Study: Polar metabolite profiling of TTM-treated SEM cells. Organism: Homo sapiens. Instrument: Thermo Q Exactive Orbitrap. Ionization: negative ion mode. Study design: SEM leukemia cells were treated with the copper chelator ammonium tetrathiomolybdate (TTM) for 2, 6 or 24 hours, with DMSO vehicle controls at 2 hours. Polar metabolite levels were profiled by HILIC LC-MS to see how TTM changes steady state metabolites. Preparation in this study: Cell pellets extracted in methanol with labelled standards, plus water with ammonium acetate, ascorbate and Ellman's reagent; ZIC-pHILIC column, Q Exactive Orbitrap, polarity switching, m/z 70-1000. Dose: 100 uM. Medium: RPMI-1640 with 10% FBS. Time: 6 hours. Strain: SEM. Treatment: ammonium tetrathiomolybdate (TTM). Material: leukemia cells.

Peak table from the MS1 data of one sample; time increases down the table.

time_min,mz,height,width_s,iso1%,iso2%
3.47,144.958,1.6e6,16,-,-
3.47,137.035,1.5e6,14,-,-
3.49,123.998,2.0e6,10,-,-
3.49,293.952,1.0e6,17,-,-
3.49,186.964,6.1e5,18,-,-
3.51,618.954,1.3e6,16,-,-
3.53,825.911,2.4e6,14,-,-
3.53,153.988,2.0e6,15,-,-
3.53,291.948,1.3e6,19,-,-
3.53,125.997,8.0e5,7,-,-
3.55,185.960,2.5e6,26,-,-
3.55,108.994,1.2e6,17,-,-
3.55,126.986,1.2e6,18,-,-
3.55,91.437,7.6e5,9,-,-
3.56,812.920,3.6e6,20,-,-
3.56,395.995,1.9e6,8,-,-
3.56,394.752,1.6e6,7,-,-
3.58,416.946,1.9e6,15,-,-
3.60,494.889,2.8e6,21,-,-
3.62,105.021,1.8e6,28,-,-
3.62,156.996,1.1e6,7,-,-
3.64,138.968,2.6e6,38,-,-
3.66,243.984,3.2e6,23,-,-
3.68,117.019,3.5e6,11,-,-
3.68,241.973,2.0e6,15,-,-
3.68,110.993,1.2e6,9,-,-
3.70,189.979,2.1e6,9,-,-
3.70,140.990,1.4e6,13,-,-
3.72,258.091,1.6e6,10,-,-
3.74,173.006,1.8e6,13,-,-
3.81,201.996,1.8e6,9,-,-
3.81,394.908,1.8e6,9,-,-
3.83,155.976,2.9e6,106,-,-
3.83,156.001,1.9e6,11,-,-
3.85,197.991,2.3e6,20,-,-
3.85,310.976,2.3e6,24,-,-
3.85,177.001,1.4e6,10,-,-
3.89,154.995,3.2e6,39,-,-
3.91,302.014,2.0e6,11,-,-
3.93,257.869,3.6e6,25,-,-
